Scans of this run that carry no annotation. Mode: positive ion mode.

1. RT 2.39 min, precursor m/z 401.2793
```text
115.9328 (15);
131.9518 (2);
133.9443 (13);
151.9554 (3);
254.9116 (3);
287.9308 (3);
296.2841 (10);
297.2895 (2);
371.9617 (3);
373.9555 (3);
401.2806 (100)
```

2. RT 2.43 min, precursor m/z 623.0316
```text
289.9311 (5);
331.9442 (10);
351.9521 (7);
393.9641 (17);
413.9710 (12);
415.9665 (11);
455.9821 (16);
457.9785 (5);
475.9892 (19);
477.9855 (31);
540.0039 (82);
541.0064 (10);
558.0156 (26);
623.0314 (100)
```

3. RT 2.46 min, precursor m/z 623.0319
```text
289.9312 (5);
331.9447 (10);
351.9517 (7);
393.9638 (20);
413.9710 (13);
415.9669 (12);
455.9839 (16);
457.9782 (5);
475.9900 (19);
477.9859 (33);
540.0042 (84);
541.0067 (9);
558.0154 (28);
623.0320 (100)
```

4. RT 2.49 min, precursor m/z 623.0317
```text
289.9308 (5);
331.9431 (8);
351.9512 (7);
393.9645 (16);
413.9715 (12);
415.9677 (10);
455.9827 (16);
457.9796 (5);
475.9897 (17);
477.9855 (35);
540.0043 (86);
541.0065 (9);
558.0149 (27);
623.0316 (100)
```

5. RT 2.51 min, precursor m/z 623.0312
```text
289.9307 (5);
331.9453 (9);
351.9508 (6);
393.9642 (18);
413.9707 (11);
415.9672 (10);
455.9831 (15);
457.9806 (5);
475.9900 (17);
477.9856 (30);
540.0046 (78);
541.0065 (10);
558.0146 (27);
623.0318 (100)
```

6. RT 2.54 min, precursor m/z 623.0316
```text
289.9308 (5);
331.9440 (8);
351.9511 (6);
393.9643 (15);
413.9716 (10);
415.9671 (10);
455.9836 (16);
457.9792 (5);
475.9909 (15);
477.9861 (29);
540.0045 (78);
541.0071 (9);
558.0156 (24);
623.0314 (100)
```

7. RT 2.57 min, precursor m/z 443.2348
```text
109.0390 (6);
131.0594 (7);
159.0947 (6);
323.1857 (69);
324.1919 (31);
343.1445 (5);
383.2129 (100);
384.2184 (22);
385.2196 (12);
441.3425 (14);
443.2357 (17)
```

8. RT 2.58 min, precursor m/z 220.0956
```text
92.0192 (26);
115.0275 (47);
116.0299 (8);
128.0370 (96);
129.0423 (6);
142.0409 (17);
143.0488 (100);
144.0546 (9);
155.0373 (6);
203.0653 (9);
204.0623 (15);
205.0693 (17);
218.0770 (10);
220.0948 (55)
```

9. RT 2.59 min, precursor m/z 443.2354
```text
120.0623 (3);
148.0950 (3);
157.0816 (2);
161.0747 (2);
197.1137 (4);
323.1886 (48);
324.1937 (15);
383.2123 (100);
384.2140 (21);
385.2182 (5);
441.3449 (2);
443.2363 (19)
```

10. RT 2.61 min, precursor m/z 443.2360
```text
323.1890 (63);
324.1918 (14);
325.1890 (3);
383.2117 (100);
384.2139 (31);
385.2198 (3);
441.3340 (2);
443.2351 (17)
```

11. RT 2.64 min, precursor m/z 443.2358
```text
157.0789 (3);
197.1132 (4);
215.1281 (2);
323.1888 (75);
324.1924 (20);
383.2123 (100);
384.2147 (25);
385.2228 (7);
441.3448 (4);
443.2338 (20)
```

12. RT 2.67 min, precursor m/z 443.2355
```text
323.1878 (61);
324.1918 (18);
343.1509 (2);
383.2115 (100);
384.2148 (21);
385.2184 (6);
443.2339 (19)
```

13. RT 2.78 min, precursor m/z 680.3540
```text
367.1630 (4);
466.2223 (2);
482.2119 (3);
535.2601 (2);
581.2849 (12);
582.2867 (4);
680.3528 (100)
```

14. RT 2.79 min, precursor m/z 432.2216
```text
432.2235 (100)
```

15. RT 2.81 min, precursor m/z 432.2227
```text
432.2231 (100)
```

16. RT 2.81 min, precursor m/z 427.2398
```text
105.0442 (4);
135.0925 (5);
140.0331 (4);
147.0904 (4);
149.0735 (4);
285.2093 (6);
307.1887 (7);
329.2060 (5);
360.2299 (5);
367.2173 (100);
368.2209 (26);
369.2176 (5)
```

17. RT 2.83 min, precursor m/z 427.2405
```text
81.0399 (6);
109.0719 (5);
145.0786 (5);
147.0936 (8);
228.1778 (5);
307.1974 (5);
308.1956 (5);
329.2074 (5);
360.2296 (17);
361.2297 (19);
362.2259 (5);
367.2169 (100);
368.2196 (24);
369.2247 (6)
```

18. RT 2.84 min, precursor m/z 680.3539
```text
134.0808 (2);
357.1546 (4);
466.2263 (5);
482.2161 (5);
483.2229 (2);
581.2826 (16);
582.2915 (3);
680.3527 (100)
```

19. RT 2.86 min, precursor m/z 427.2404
```text
82.0330 (5);
105.0397 (6);
121.0748 (7);
143.0595 (5);
166.0470 (7);
225.1461 (6);
307.1934 (13);
328.2015 (12);
329.2029 (10);
360.2267 (39);
361.2300 (36);
362.2227 (11);
367.2185 (100);
368.2177 (26)
```

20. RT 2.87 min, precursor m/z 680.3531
```text
359.1802 (4);
363.1759 (4);
482.2126 (8);
581.2773 (18);
582.2866 (7);
622.0284 (6);
680.3534 (100)
```

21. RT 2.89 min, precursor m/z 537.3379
```text
153.0282 (9);
193.0632 (5);
323.1361 (100);
324.1407 (22);
325.1426 (3);
537.3376 (14)
```

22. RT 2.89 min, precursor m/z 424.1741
```text
105.0422 (4);
117.0433 (4);
119.0604 (5);
139.0309 (5);
140.0289 (5);
166.0501 (5);
321.1324 (6);
328.2016 (16);
329.2064 (5);
360.2284 (100);
361.2289 (35);
362.2271 (8);
367.2154 (38);
368.2182 (7)
```

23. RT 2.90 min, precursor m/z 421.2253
```text
91.0244 (6);
117.0424 (4);
129.0444 (6);
146.9599 (5);
181.0725 (5);
247.1316 (6);
260.1361 (6);
321.1376 (11);
328.1986 (25);
360.1812 (5);
360.2262 (100);
361.2282 (14);
365.1966 (7);
421.2289 (5)
```

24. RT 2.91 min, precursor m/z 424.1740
```text
82.0332 (8);
91.0232 (6);
131.0591 (5);
133.0761 (4);
145.0768 (4);
180.0649 (4);
181.0734 (5);
328.2000 (21);
329.2098 (4);
360.2284 (100);
361.2308 (29);
362.2271 (6);
367.2142 (17);
421.2497 (4)
```

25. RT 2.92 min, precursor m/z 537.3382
```text
153.0291 (9);
193.0635 (5);
237.1652 (2);
323.1368 (100);
324.1384 (21);
407.2642 (2);
537.3387 (19)
```

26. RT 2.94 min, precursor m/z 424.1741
```text
82.0341 (3);
91.0243 (5);
93.0392 (3);
119.0622 (3);
131.0606 (5);
140.0293 (7);
152.0290 (6);
165.0526 (3);
260.1319 (3);
328.2000 (14);
360.2279 (100);
361.2300 (24);
362.2302 (7);
367.2174 (4)
```

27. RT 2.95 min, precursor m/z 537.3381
```text
153.0308 (9);
193.0652 (2);
323.1360 (100);
324.1387 (19);
325.1427 (5);
535.2638 (3);
537.3362 (18)
```

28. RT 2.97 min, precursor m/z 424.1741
```text
93.0410 (4);
105.0445 (4);
119.0595 (5);
131.0598 (4);
137.0170 (4);
139.0334 (5);
145.0758 (5);
171.0927 (5);
181.0709 (4);
260.1319 (5);
328.2012 (19);
360.2276 (100);
361.2287 (32);
362.2280 (5)
```

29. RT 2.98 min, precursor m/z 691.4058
```text
335.1188 (3);
357.1741 (2);
548.3511 (3);
594.3448 (7);
595.3484 (3);
691.4059 (100)
```

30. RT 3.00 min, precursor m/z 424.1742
```text
82.0327 (4);
85.0338 (4);
107.0563 (4);
133.0729 (4);
140.0282 (5);
153.0511 (3);
159.0956 (3);
166.0439 (4);
260.1307 (4);
307.1889 (3);
328.1986 (22);
360.2264 (100);
361.2278 (30);
367.2133 (7)
```

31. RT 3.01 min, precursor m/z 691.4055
```text
133.0613 (2);
335.1166 (4);
548.3441 (6);
549.3440 (3);
595.3553 (3);
691.4052 (100)
```

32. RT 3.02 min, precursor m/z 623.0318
```text
289.9314 (5);
331.9450 (10);
351.9523 (7);
393.9641 (19);
413.9708 (12);
415.9669 (12);
455.9835 (15);
457.9795 (4);
475.9902 (17);
477.9856 (30);
540.0046 (82);
541.0078 (10);
558.0148 (27);
623.0322 (100)
```

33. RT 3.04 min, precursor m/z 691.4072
```text
89.0283 (5);
133.0625 (5);
177.0955 (5);
548.3457 (9);
594.3556 (12);
691.4070 (100)
```

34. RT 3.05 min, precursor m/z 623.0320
```text
289.9312 (6);
331.9440 (10);
351.9517 (7);
393.9643 (20);
413.9714 (12);
415.9666 (11);
455.9832 (17);
457.9777 (6);
475.9904 (20);
477.9854 (33);
540.0040 (84);
541.0062 (10);
558.0149 (29);
623.0320 (100)
```

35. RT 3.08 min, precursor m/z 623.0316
```text
289.9323 (6);
331.9445 (11);
351.9517 (8);
393.9640 (19);
413.9709 (13);
415.9660 (12);
455.9833 (17);
457.9796 (5);
475.9900 (19);
477.9854 (36);
540.0038 (90);
541.0059 (10);
558.0153 (29);
623.0316 (100)
```

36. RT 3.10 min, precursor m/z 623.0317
```text
289.9315 (6);
331.9446 (11);
351.9514 (7);
393.9633 (20);
413.9701 (12);
415.9669 (11);
455.9830 (16);
457.9794 (6);
475.9903 (18);
477.9860 (34);
540.0043 (82);
541.0060 (11);
558.0138 (28);
623.0314 (100)
```

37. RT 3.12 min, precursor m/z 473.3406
```text
177.0673 (13);
191.0885 (1);
207.0799 (1);
209.1106 (1);
223.1152 (1);
267.1416 (1);
305.1480 (3);
473.3405 (100)
```

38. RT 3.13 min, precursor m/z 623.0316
```text
289.9311 (7);
331.9446 (11);
351.9509 (10);
393.9640 (19);
413.9705 (13);
415.9677 (12);
455.9833 (17);
457.9794 (5);
475.9896 (20);
477.9858 (34);
540.0034 (86);
541.0059 (10);
558.0152 (28);
623.0319 (100)
```

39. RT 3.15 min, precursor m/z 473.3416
```text
177.0675 (10);
193.1010 (2);
253.1269 (2);
281.1581 (1);
311.1748 (1);
473.3404 (100)
```

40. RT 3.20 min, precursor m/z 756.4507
```text
98.0306 (6);
126.0297 (22);
142.0618 (6);
196.1138 (12);
211.1274 (41);
212.1271 (9);
274.1284 (7);
280.2232 (5);
324.2183 (100);
325.2205 (20);
437.3085 (66);
438.3132 (12);
628.4062 (11);
629.4088 (6)
```

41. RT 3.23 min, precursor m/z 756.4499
```text
86.0650 (5);
126.0285 (21);
142.0631 (6);
195.1323 (7);
196.1135 (8);
211.1285 (31);
212.1279 (8);
274.1294 (6);
324.2178 (100);
325.2214 (25);
437.3062 (74);
438.3099 (25);
628.4108 (16);
629.4118 (8)
```

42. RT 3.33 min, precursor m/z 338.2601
```text
69.0363 (15);
83.0548 (20);
95.0552 (8);
98.0309 (100);
107.0573 (8);
109.0738 (8);
111.0893 (26);
116.0438 (100);
121.0748 (7);
123.0915 (11);
135.0935 (8);
149.1094 (11);
212.1115 (7);
338.2606 (78)
```

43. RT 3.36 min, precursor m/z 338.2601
```text
69.0364 (11);
81.0372 (8);
83.0539 (13);
98.0304 (77);
99.0339 (9);
107.0574 (9);
109.0730 (7);
111.0891 (18);
116.0437 (100);
117.0476 (9);
123.0896 (12);
149.1081 (14);
254.1594 (8);
338.2607 (50)
```

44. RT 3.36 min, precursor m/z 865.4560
```text
161.1099 (29);
178.0116 (76);
437.1694 (31);
451.1881 (42);
452.2581 (28);
474.2803 (60);
492.2915 (92);
493.2943 (32);
599.3162 (29);
635.3519 (37);
653.3598 (100);
654.3676 (36);
685.3889 (52);
694.3709 (31)
```

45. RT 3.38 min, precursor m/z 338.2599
```text
69.0361 (13);
70.0338 (7);
83.0538 (13);
93.0391 (6);
97.0722 (9);
98.0310 (71);
99.0321 (9);
107.0587 (9);
111.0895 (11);
116.0437 (100);
121.0743 (13);
149.1104 (15);
205.1755 (6);
338.2603 (68)
```

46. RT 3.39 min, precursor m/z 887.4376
```text
603.3577 (11);
647.3510 (15);
648.3533 (6);
675.3473 (11);
707.3697 (46);
708.3767 (20);
709.3652 (8);
767.3947 (48);
768.3947 (21);
769.3970 (8);
827.4169 (42);
828.4203 (22);
829.4171 (10);
887.4396 (100)
```

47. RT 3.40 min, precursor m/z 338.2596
```text
69.0366 (14);
83.0527 (14);
97.0714 (6);
98.0304 (95);
107.0571 (6);
109.0730 (9);
111.0524 (6);
111.0895 (23);
116.0441 (100);
117.0480 (6);
123.0903 (9);
149.1095 (8);
163.1257 (7);
338.2590 (66)
```

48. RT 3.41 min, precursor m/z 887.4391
```text
603.3594 (17);
615.3245 (6);
647.3451 (24);
676.3469 (8);
707.3686 (55);
708.3742 (26);
709.3668 (8);
767.3909 (53);
768.3942 (29);
769.3943 (12);
827.4158 (62);
828.4205 (27);
829.4252 (8);
887.4343 (100)
```

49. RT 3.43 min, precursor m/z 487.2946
```text
263.0337 (34);
264.0368 (8);
301.1597 (3);
319.0997 (65);
320.1027 (14);
321.1065 (2);
375.1643 (100);
376.1684 (24);
377.1696 (5);
431.2275 (10);
432.2335 (4);
485.3429 (3)
```

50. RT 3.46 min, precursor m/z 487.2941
```text
263.0328 (52);
264.0390 (5);
281.0424 (2);
319.0990 (85);
320.1048 (16);
337.1115 (3);
375.1648 (100);
376.1700 (25);
377.1714 (5);
393.1795 (3);
431.2297 (8);
432.2332 (4);
485.3424 (5);
487.2909 (3)
```

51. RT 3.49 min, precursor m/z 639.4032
```text
261.1333 (1);
393.2346 (2);
467.2845 (3);
485.3007 (10);
486.2998 (4);
547.3386 (4);
548.3397 (1);
551.2633 (1);
607.2887 (3);
608.2897 (2);
621.3924 (9);
622.3952 (5);
623.3987 (2);
639.4020 (100)
```

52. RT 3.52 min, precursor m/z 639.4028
```text
393.2376 (1);
467.2932 (5);
468.2947 (2);
485.2990 (14);
486.3049 (3);
487.3038 (1);
547.3386 (4);
581.3615 (1);
603.3842 (1);
608.2623 (1);
621.3918 (12);
622.3954 (6);
623.3952 (2);
639.4024 (100)
```

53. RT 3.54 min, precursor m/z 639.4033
```text
89.0289 (1);
133.0608 (1);
467.2906 (4);
468.2930 (2);
485.2991 (13);
486.3026 (5);
547.3340 (5);
548.3358 (1);
581.3637 (2);
603.3778 (2);
608.2557 (1);
621.3916 (12);
622.3958 (6);
639.4020 (100)
```

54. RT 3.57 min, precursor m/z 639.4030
```text
133.0618 (2);
177.0911 (2);
315.1507 (2);
468.2900 (2);
485.3011 (13);
486.3028 (4);
547.3304 (4);
548.3417 (4);
603.3871 (3);
608.2669 (2);
621.1502 (2);
621.3929 (11);
622.3958 (5);
639.4025 (100)
```

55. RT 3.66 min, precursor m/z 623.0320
```text
289.9308 (6);
331.9443 (10);
351.9517 (7);
393.9645 (17);
413.9726 (11);
415.9660 (10);
455.9827 (14);
475.9902 (17);
477.9861 (30);
540.0042 (78);
541.0073 (10);
558.0153 (26);
620.4437 (7);
623.0318 (100)
```

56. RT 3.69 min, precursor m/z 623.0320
```text
289.9306 (5);
331.9448 (8);
351.9510 (5);
393.9645 (17);
413.9710 (11);
415.9664 (11);
455.9830 (15);
457.9793 (6);
475.9899 (17);
477.9861 (30);
540.0041 (81);
541.0075 (9);
558.0151 (24);
623.0320 (100)
```

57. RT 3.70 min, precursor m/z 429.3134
```text
100.0462 (2);
195.0934 (1);
200.1284 (13);
201.1309 (2);
202.1273 (1);
228.1256 (1);
327.2001 (8);
328.2022 (2);
329.2026 (1);
429.3134 (100)
```

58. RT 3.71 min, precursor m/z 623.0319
```text
331.9437 (8);
351.9510 (6);
393.9638 (15);
413.9702 (10);
415.9671 (9);
455.9837 (15);
457.9778 (5);
475.9901 (15);
477.9858 (29);
540.0039 (77);
541.0052 (9);
558.0155 (25);
620.4434 (5);
623.0317 (100)
```

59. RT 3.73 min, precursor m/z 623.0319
```text
331.9439 (10);
351.9523 (7);
393.9643 (21);
413.9706 (14);
415.9659 (11);
455.9831 (18);
457.9791 (6);
475.9907 (19);
477.9855 (32);
540.0042 (85);
541.0064 (10);
558.0153 (28);
620.4440 (5);
623.0314 (100)
```

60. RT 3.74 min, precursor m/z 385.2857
```text
95.0553 (1);
119.0624 (1);
143.0628 (2);
157.0783 (1);
197.1153 (1);
309.1617 (4);
324.3174 (1);
385.2859 (100)
```

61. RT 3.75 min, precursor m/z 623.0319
```text
289.9307 (6);
331.9459 (10);
351.9518 (9);
393.9642 (19);
413.9707 (11);
415.9669 (11);
455.9833 (17);
475.9904 (17);
477.9858 (32);
540.0044 (80);
541.0077 (10);
558.0153 (27);
620.4428 (5);
623.0320 (100)
```

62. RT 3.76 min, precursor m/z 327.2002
```text
68.0163 (8);
96.0144 (4);
100.0457 (24);
101.0521 (3);
200.1282 (100);
201.1307 (19);
202.1282 (5);
209.0601 (2);
228.1264 (7);
327.2004 (27)
```

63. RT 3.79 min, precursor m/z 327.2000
```text
68.0158 (18);
73.0126 (6);
81.0354 (4);
91.0264 (4);
96.0159 (8);
100.0474 (30);
177.0782 (7);
195.0940 (6);
200.1280 (100);
201.1307 (21);
228.1245 (6);
327.1966 (18)
```

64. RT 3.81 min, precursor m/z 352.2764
```text
69.0363 (21);
83.0536 (27);
97.0708 (18);
98.0309 (89);
107.0571 (19);
109.0730 (15);
111.0897 (21);
116.0437 (100);
121.0753 (13);
123.0908 (18);
125.0702 (13);
140.0824 (11);
163.1266 (18);
352.2754 (70)
```

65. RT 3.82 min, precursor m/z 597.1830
```text
468.1240 (12);
470.1257 (10);
482.1418 (16);
497.1623 (29);
498.1652 (13);
499.1624 (15);
568.1436 (20);
569.1877 (100);
570.1407 (13);
570.1906 (33);
571.1863 (57);
572.1874 (18);
573.1853 (18);
597.1828 (75)
```

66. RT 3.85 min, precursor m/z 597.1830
```text
468.1251 (12);
482.1392 (10);
497.1650 (25);
498.1644 (8);
499.1602 (18);
551.1776 (9);
568.1443 (18);
569.1876 (100);
570.1454 (12);
570.1918 (33);
571.1847 (51);
572.1872 (18);
573.1827 (19);
597.1831 (68)
```

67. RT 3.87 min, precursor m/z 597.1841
```text
468.1226 (13);
470.1236 (8);
482.1419 (11);
497.1635 (32);
498.1638 (11);
499.1612 (20);
551.1778 (10);
568.1434 (19);
569.1874 (100);
570.1894 (37);
571.1849 (62);
572.1844 (21);
573.1843 (18);
597.1832 (80)
```

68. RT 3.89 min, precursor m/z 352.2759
```text
69.0345 (15);
83.0542 (43);
93.0390 (10);
95.0560 (13);
97.0711 (22);
98.0308 (100);
107.0583 (18);
109.0730 (14);
111.0885 (35);
116.0436 (99);
121.0751 (20);
123.0913 (16);
163.1276 (11);
352.2769 (49)
```

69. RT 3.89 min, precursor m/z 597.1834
```text
468.1246 (13);
482.1414 (12);
496.1544 (10);
497.1654 (24);
498.1635 (11);
499.1594 (20);
568.1431 (18);
569.1868 (100);
570.1409 (13);
570.1919 (34);
571.1857 (59);
572.1837 (21);
573.1815 (20);
597.1830 (79)
```

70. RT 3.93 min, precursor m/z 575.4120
```text
203.1232 (1);
219.1576 (23);
220.1601 (3);
360.2300 (4);
535.2835 (1);
572.4581 (1);
572.5217 (1);
575.4117 (100)
```

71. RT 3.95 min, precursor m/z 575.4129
```text
203.1264 (1);
219.1577 (23);
220.1608 (3);
360.2254 (5);
535.2692 (1);
573.2426 (1);
575.4119 (100)
```

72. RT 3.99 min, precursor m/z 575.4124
```text
219.1578 (27);
220.1604 (3);
323.0331 (1);
360.2278 (3);
572.0255 (2);
575.4120 (100)
```

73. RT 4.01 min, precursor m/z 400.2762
```text
206.0963 (2);
341.1685 (2);
400.2758 (100)
```

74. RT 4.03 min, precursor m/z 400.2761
```text
206.0958 (1);
341.1684 (1);
400.2754 (100)
```

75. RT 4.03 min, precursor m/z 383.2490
```text
81.0375 (3);
95.0550 (3);
116.0429 (6);
137.0340 (14);
147.0930 (4);
172.0953 (3);
231.1557 (5);
249.1713 (5);
277.1691 (8);
341.1700 (8);
342.1682 (3);
342.2329 (18);
343.2363 (4);
383.2483 (100)
```

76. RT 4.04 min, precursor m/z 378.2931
```text
83.0538 (4);
107.0577 (8);
121.0747 (7);
125.0697 (5);
135.0560 (11);
138.1035 (27);
148.0885 (6);
166.1013 (88);
167.1044 (8);
177.1436 (9);
184.1135 (100);
185.1170 (9);
195.1558 (6);
378.2928 (18)
```

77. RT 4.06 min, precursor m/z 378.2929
```text
83.0538 (5);
107.0573 (7);
109.0735 (6);
121.0745 (9);
125.0704 (6);
135.0564 (11);
138.1035 (27);
148.0886 (6);
166.1016 (87);
167.1049 (10);
177.1442 (6);
184.1137 (100);
185.1171 (11);
378.2921 (18)
```

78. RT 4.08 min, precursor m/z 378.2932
```text
83.0540 (5);
107.0573 (8);
109.0731 (7);
121.0749 (9);
125.0704 (4);
135.0562 (10);
138.1034 (23);
148.0893 (7);
166.1015 (88);
167.1050 (7);
177.1433 (6);
184.1137 (100);
185.1173 (10);
378.2927 (16)
```

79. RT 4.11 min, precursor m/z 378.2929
```text
83.0537 (6);
107.0574 (9);
109.0733 (6);
121.0751 (8);
135.0556 (11);
137.1080 (5);
138.1038 (23);
148.0890 (6);
166.1013 (90);
167.1045 (10);
177.1436 (6);
184.1136 (100);
185.1172 (9);
378.2929 (16)
```

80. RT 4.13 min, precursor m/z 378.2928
```text
83.0541 (6);
107.0571 (9);
109.0729 (6);
121.0745 (8);
125.0703 (6);
135.0557 (10);
138.1037 (24);
148.0890 (7);
166.1012 (95);
167.1044 (9);
177.1435 (7);
184.1135 (100);
185.1169 (12);
378.2926 (16)
```

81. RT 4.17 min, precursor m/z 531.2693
```text
161.0348 (40);
193.0628 (61);
220.0612 (22);
229.1074 (28);
263.0548 (25);
331.1204 (89);
332.1274 (32);
345.1307 (55);
366.2347 (22);
399.1853 (63);
481.2235 (24);
497.2613 (40);
499.2460 (100);
531.2733 (68)
```

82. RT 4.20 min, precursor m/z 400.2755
```text
97.0361 (2);
115.9335 (2);
123.0164 (2);
130.0970 (11);
145.0780 (4);
159.0934 (3);
185.1153 (2);
246.9109 (2);
311.2832 (2);
362.3735 (2);
380.3863 (2);
398.2604 (15);
398.3927 (10);
400.2767 (100)
```

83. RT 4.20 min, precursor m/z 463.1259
```text
207.0156 (18);
223.0475 (58);
224.0475 (14);
225.0270 (85);
226.0276 (19);
227.0226 (9);
281.0391 (28);
282.0418 (9);
283.0207 (9);
284.9974 (15);
299.0504 (100);
300.0513 (24);
301.0481 (14);
355.0617 (9)
```

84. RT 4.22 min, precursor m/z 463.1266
```text
149.0215 (8);
207.0146 (18);
223.0473 (60);
224.0492 (12);
225.0271 (94);
226.0276 (20);
281.0393 (33);
282.0393 (10);
283.0223 (9);
284.9984 (15);
299.0507 (100);
300.0516 (28);
301.0484 (15);
355.0611 (10)
```

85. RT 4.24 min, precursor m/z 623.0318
```text
289.9307 (5);
331.9439 (10);
351.9520 (7);
393.9641 (20);
413.9708 (12);
415.9659 (11);
455.9832 (17);
457.9796 (5);
475.9893 (19);
477.9854 (32);
540.0039 (85);
541.0080 (10);
558.0151 (25);
623.0316 (100)
```

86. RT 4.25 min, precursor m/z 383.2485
```text
81.0376 (4);
93.0399 (6);
95.0546 (4);
121.0765 (4);
133.0770 (4);
161.1099 (5);
217.1011 (7);
293.1615 (4);
294.1691 (4);
296.2214 (5);
311.1773 (11);
341.1987 (6);
342.2324 (10);
383.2485 (100)
```

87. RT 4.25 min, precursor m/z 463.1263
```text
149.0213 (8);
207.0150 (21);
223.0472 (58);
224.0489 (9);
225.0269 (82);
226.0278 (18);
281.0386 (30);
282.0385 (9);
283.0204 (10);
284.9984 (13);
299.0501 (100);
300.0511 (25);
301.0478 (15);
355.0595 (10)
```

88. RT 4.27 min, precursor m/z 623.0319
```text
289.9317 (7);
331.9448 (10);
351.9516 (8);
393.9636 (20);
413.9713 (14);
415.9669 (13);
455.9835 (19);
457.9786 (6);
475.9901 (18);
477.9860 (33);
540.0039 (89);
541.0075 (11);
558.0154 (30);
623.0316 (100)
```

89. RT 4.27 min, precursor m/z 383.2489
```text
109.0735 (5);
217.1034 (6);
293.1654 (5);
311.1814 (3);
312.1795 (9);
313.1883 (3);
323.1870 (4);
329.1894 (9);
330.1902 (3);
341.2028 (7);
342.2356 (11);
343.2419 (3);
381.3253 (3);
383.2478 (100)
```

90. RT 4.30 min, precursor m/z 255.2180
```text
69.0361 (49);
79.0223 (41);
81.0383 (58);
83.0538 (79);
93.0399 (98);
95.0558 (92);
97.0351 (54);
97.0717 (61);
107.0576 (100);
109.0733 (33);
121.0750 (59);
135.0923 (91);
139.0875 (32);
149.1089 (67)
```

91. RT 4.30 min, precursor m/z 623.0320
```text
289.9316 (5);
331.9441 (9);
351.9515 (6);
393.9641 (17);
413.9713 (10);
415.9666 (10);
455.9824 (16);
457.9795 (4);
475.9890 (17);
477.9853 (31);
540.0041 (78);
541.0070 (9);
558.0157 (25);
623.0321 (100)
```

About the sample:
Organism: Moorena sp.
Mass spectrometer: impact HD
Setting: American Samoa
Latitude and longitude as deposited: 14.28 S, 170.64 W
Material: cyanobacterial biomass
Extract: dichloromethane-methanol (2:1)
Title: Moorena bouillonii extracts
Repository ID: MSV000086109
